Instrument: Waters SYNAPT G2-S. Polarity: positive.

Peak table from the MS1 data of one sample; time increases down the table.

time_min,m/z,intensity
7.59,397.183,1.5e3
7.59,140.068,1.4e3
7.59,317.174,1.1e3
7.59,357.167,1.1e3
7.59,194.117,9.9e2
7.59,191.106,6.7e2
7.59,423.234,6.1e2
7.59,305.209,3.6e2
7.59,379.243,3.6e2
7.59,233.151,3.2e2
7.59,174.090,2.7e2
7.59,147.080,2.3e2
7.67,141.984,1.4e3
7.67,403.209,1.3e3
7.67,517.276,1.1e3
7.67,535.286,1.0e3
7.67,447.234,9.8e2
7.67,371.161,8.9e2
7.67,165.991,4.0e2
7.67,197.917,3.0e2
7.67,247.171,2.6e2
7.67,361.234,2.4e2
7.73,421.220,2.1e3
7.73,443.202,1.5e3
7.79,293.172,1.1e3
7.87,239.162,1.7e3
7.87,124.087,1.2e3
7.87,144.982,4.9e2
7.87,303.195,4.6e2
7.87,510.261,4.1e2
7.87,134.068,3.6e2
7.92,250.182,2.6e2
7.92,167.089,1.7e2
8.00,193.132,3.9e2
8.00,466.297,3.6e2
8.00,140.997,3.6e2
8.00,119.085,3.2e2
8.00,268.300,3.1e2
8.00,116.972,2.5e2
8.06,259.168,9.8e2
8.06,337.234,8.7e2
8.06,117.960,8.5e2
8.06,488.279,5.7e2
8.06,285.205,3.6e2
8.06,233.077,2.9e2
8.06,186.185,2.3e2
8.06,172.153,2.0e2
8.14,124.965,1.3e3
8.14,436.344,9.4e2
8.14,286.310,4.8e2
8.14,100.510,4.5e2
8.14,174.090,4.2e2
8.14,175.133,4.1e2
8.14,361.243,4.1e2
8.14,252.879,3.0e2
8.14,134.071,2.9e2
8.14,287.100,2.3e2
8.20,351.214,1.4e3
8.20,249.183,8.7e2
8.20,325.198,7.6e2
8.20,126.960,5.1e2
8.20,215.889,3.4e2
8.20,101.958,1.7e2
8.25,271.188,1.2e3
8.25,321.204,7.2e2
8.25,288.921,5.2e2
8.25,178.123,2.5e2
8.25,110.072,2.4e2
8.25,295.187,1.8e2
8.33,335.220,7.6e2
8.33,235.131,4.3e2
8.39,300.885,4.1e2
8.39,133.975,2.6e2
8.47,261.132,2.3e3
8.47,385.178,2.3e3
8.47,146.980,2.4e2
8.47,100.076,1.8e2
8.53,263.197,1.2e3
8.53,550.433,4.5e2
8.53,508.384,3.7e2
8.61,357.261,2.2e3
8.61,313.234,1.8e3
8.61,669.386,1.1e3
8.61,158.963,4.1e2
8.67,623.378,2.7e3
8.67,279.193,2.5e3
8.67,421.231,1.9e3
8.67,149.023,1.9e3
8.67,561.361,1.3e3
8.72,277.214,1.7e3
8.72,548.348,1.0e3
8.72,242.848,5.3e2
8.72,306.894,3.9e2
8.72,566.887,3.3e2
8.72,193.132,3.3e2
8.72,167.986,2.4e2
8.80,319.224,5.7e2
8.86,349.234,1.1e3
8.86,345.237,6.9e2
8.94,228.233,2.3e3
8.94,327.250,1.5e3
8.94,283.224,1.3e3
8.94,550.429,1.1e3
8.94,329.209,4.2e2
8.94,156.043,3.4e2
8.94,152.022,2.0e2
9.00,639.407,3.2e3
9.00,429.317,2.6e3
9.00,291.229,1.4e3
9.00,200.863,5.0e2
9.00,221.163,2.6e2
9.08,184.889,3.0e3
9.08,363.250,1.1e3
9.08,321.240,8.4e2
9.08,438.285,6.9e2
9.08,663.462,5.9e2
9.08,420.884,5.0e2
9.08,135.003,4.4e2
9.08,634.874,4.3e2
9.08,162.113,4.0e2
9.08,388.851,2.8e2
9.08,580.419,2.4e2
9.14,309.204,1.9e3
9.14,619.436,1.1e3
9.14,343.222,7.4e2
9.14,320.863,7.3e2
9.14,220.112,5.5e2
9.14,164.930,3.7e2
9.14,268.851,2.6e2
9.20,228.233,2.1e3
9.20,575.411,1.7e3
9.20,531.385,1.7e3
9.20,305.245,1.3e3
9.20,526.430,7.5e2
9.20,257.138,7.5e2
9.20,399.214,7.5e2
9.20,307.224,6.5e2
9.20,216.923,6.4e2
9.20,285.204,4.7e2
9.20,614.482,4.1e2
9.20,346.788,4.0e2
9.20,128.954,4.0e2
9.20,290.075,3.2e2
9.28,337.104,9.5e2
9.28,482.404,6.6e2
9.28,578.521,5.9e2
9.28,352.897,5.7e2
9.28,603.531,5.7e2
9.28,195.123,2.8e2
9.28,333.238,2.6e2
9.34,226.951,2.9e3
9.34,430.913,1.0e3
9.34,252.876,9.0e2
9.34,622.471,7.3e2
9.34,226.159,5.0e2
9.34,378.898,4.6e2
9.34,151.087,3.9e2
9.34,701.636,3.5e2
9.34,137.071,3.5e2
9.34,383.183,3.4e2
9.34,135.091,3.2e2
9.34,107.967,3.2e2
9.34,236.998,2.9e2
9.34,351.254,2.5e2
9.34,182.078,2.4e2
9.34,310.833,2.3e2
9.41,158.964,1.9e3
9.41,171.149,1.7e3
9.41,362.926,1.3e3
9.41,427.241,6.6e2
9.41,233.078,6.3e2
9.41,282.221,6.2e2
9.41,242.925,6.1e2
9.41,577.525,4.9e2
9.41,224.029,4.0e2
9.41,566.891,4.0e2
9.41,172.153,3.9e2
9.41,377.327,3.5e2
9.41,277.177,3.3e2
9.41,446.886,3.2e2
9.41,235.131,3.2e2
9.41,665.519,3.0e2
9.41,174.939,2.9e2
9.41,237.108,2.5e2
9.41,399.252,2.4e2
9.41,610.186,2.2e2
9.47,166.084,2.2e3
9.47,301.075,1.7e3
9.47,271.152,9.2e2
9.47,289.152,7.2e2
9.47,331.208,7.0e2
9.47,407.276,6.7e2
9.47,319.260,6.1e2
9.47,814.701,5.9e2
9.47,329.194,4.6e2
9.47,310.205,4.5e2
9.47,132.079,4.3e2
9.47,375.214,4.2e2
9.47,498.900,4.2e2
9.47,361.242,3.8e2
9.47,103.076,3.5e2
9.47,369.259,3.4e2
9.47,106.951,3.3e2
9.47,200.238,3.2e2
9.47,277.140,3.2e2
9.47,703.542,3.0e2
9.47,152.062,2.7e2
9.47,134.098,2.3e2
9.47,336.838,1.9e2
9.55,114.066,1.5e3
9.55,427.247,1.2e3
9.55,256.263,7.8e2
9.55,332.331,7.0e2
9.55,285.131,6.1e2
9.55,391.281,6.0e2
9.55,427.299,5.1e2
9.55,136.048,4.9e2
9.55,185.889,4.7e2
9.55,229.156,3.9e2
9.55,481.320,3.8e2
9.55,259.151,3.6e2
9.55,745.595,2.8e2
9.55,488.871,2.6e2
9.55,259.094,2.5e2
9.55,150.092,2.4e2
9.61,273.167,2.4e3
9.61,282.279,1.5e3
9.61,325.199,4.7e2
9.61,335.256,4.6e2
9.61,221.115,3.6e2
9.61,289.126,3.4e2
9.61,231.145,3.2e2
9.61,167.081,2.9e2
9.61,262.114,2.8e2
9.61,381.257,2.4e2
9.61,270.977,2.2e2
9.61,830.672,2.1e2
9.61,339.162,2.0e2
9.61,252.195,1.7e2
9.67,522.595,2.6e3
9.67,187.126,1.1e3
9.67,201.073,9.2e2
9.67,350.250,6.6e2
9.67,317.135,6.1e2
9.67,310.202,4.8e2
9.67,664.515,4.1e2
9.67,241.177,4.0e2
9.67,471.329,3.8e2
9.67,141.067,3.7e2
9.67,841.655,3.5e2
9.67,359.203,3.4e2
9.67,773.649,3.3e2
9.67,221.075,3.2e2
9.67,232.169,3.0e2
9.67,165.139,2.9e2
9.67,258.139,2.8e2
9.67,611.179,1.5e2
9.74,813.690,2.2e3
9.74,171.100,1.2e3
9.74,213.146,9.4e2
9.74,383.276,8.9e2
9.74,146.981,6.7e2
9.74,261.145,5.1e2
9.74,157.084,4.9e2
9.74,800.678,4.8e2
9.74,150.103,4.3e2
9.74,808.737,4.0e2
9.74,803.652,3.8e2
9.74,308.207,3.6e2
9.74,353.266,3.3e2
9.74,249.146,3.2e2
9.74,422.234,3.0e2
9.74,180.102,2.6e2
9.74,829.678,2.3e2
9.74,442.302,2.1e2
9.80,787.677,2.2e3
9.80,825.693,2.1e3
9.80,250.178,1.7e3
9.80,261.110,1.6e3
9.80,179.064,1.4e3
9.80,337.233,1.1e3
9.80,599.501,9.8e2
9.80,701.639,8.9e2
9.80,339.251,7.8e2
9.80,185.115,7.7e2
9.80,160.097,6.8e2
9.80,373.220,6.5e2
9.80,771.607,6.4e2
9.80,162.102,6.3e2
9.80,258.279,5.3e2
9.80,829.664,4.7e2
9.80,193.132,4.4e2
9.80,151.098,3.9e2
9.80,842.667,3.6e2
9.80,265.141,3.5e2
9.80,149.082,3.4e2
9.80,207.098,3.1e2
9.80,455.274,3.0e2
9.80,269.135,3.0e2
9.80,178.159,2.8e2
9.80,199.094,2.6e2
9.80,171.121,2.6e2
9.80,329.207,2.6e2
9.80,309.167,2.6e2
9.80,338.342,2.3e2
9.88,501.374,2.7e3
9.88,349.271,5.5e2
9.88,799.639,3.2e2
9.88,815.707,3.2e2
9.88,182.190,2.7e2
9.88,204.124,2.7e2
9.88,841.721,2.2e2
9.88,312.216,2.2e2
9.88,303.140,1.9e2
9.88,220.143,1.6e2
9.94,846.745,4.1e2
9.94,165.102,3.3e2
9.94,279.158,2.9e2
9.94,225.109,2.8e2
9.94,333.150,2.8e2
10.02,249.183,1.2e3
10.02,247.167,6.8e2
10.02,255.120,6.4e2
10.02,251.125,6.0e2
10.02,176.118,5.7e2
10.02,361.145,3.4e2
10.02,323.183,2.6e2
10.07,601.521,4.8e2
10.07,126.079,3.2e2
10.07,338.108,2.6e2
10.07,241.105,2.0e2
10.13,136.112,7.5e2
10.13,577.371,6.7e2
10.13,363.250,4.8e2
10.13,255.124,3.9e2
10.13,263.161,3.3e2
10.13,291.193,2.8e2
10.13,135.092,2.6e2
10.13,356.286,2.4e2
10.13,623.500,2.0e2
10.13,168.113,1.7e2
10.13,141.102,1.3e2
10.21,427.338,2.7e3
10.21,471.364,2.4e3
10.21,383.312,1.7e3
10.21,284.294,9.3e2
10.21,130.066,5.6e2
10.21,175.098,2.8e2
10.21,325.196,2.7e2
10.21,393.293,2.4e2
10.21,271.170,2.1e2
10.21,166.106,2.0e2
10.21,800.642,1.9e2
10.26,125.082,2.2e3
10.26,174.082,8.6e2
10.26,259.115,5.5e2
10.26,309.208,3.8e2
10.26,343.172,3.5e2
10.26,774.623,3.0e2
10.26,190.108,2.8e2
10.26,604.542,1.9e2
10.26,371.201,1.5e2
10.34,245.100,8.3e2
10.34,230.248,6.9e2
10.34,745.586,4.7e2
10.34,305.157,4.6e2
10.34,164.144,3.2e2
10.34,299.110,2.7e2
10.34,307.152,2.5e2
10.34,121.077,1.8e2
10.40,771.620,3.5e2
10.40,788.670,3.2e2
10.40,272.155,2.9e2
10.40,221.074,2.5e2
10.40,148.112,2.4e2
10.40,801.664,2.1e2
10.48,136.022,4.7e2
10.48,675.514,3.9e2
10.48,192.114,3.4e2
10.48,789.603,2.8e2
10.48,257.099,2.7e2
10.48,295.188,2.6e2
10.48,237.170,1.8e2
10.48,163.075,1.4e2
10.53,201.111,6.2e2
10.53,184.112,3.2e2
10.53,231.140,2.9e2
10.53,199.095,2.2e2
10.53,389.251,1.8e2
10.59,158.097,9.6e2
10.59,773.624,6.7e2
10.59,144.081,6.5e2
10.59,349.183,2.9e2
10.59,611.187,2.8e2
10.59,122.072,2.2e2
10.67,138.103,1.2e3
10.67,843.703,3.9e2
10.67,578.524,3.9e2
10.67,277.177,3.1e2
10.67,171.064,2.4e2
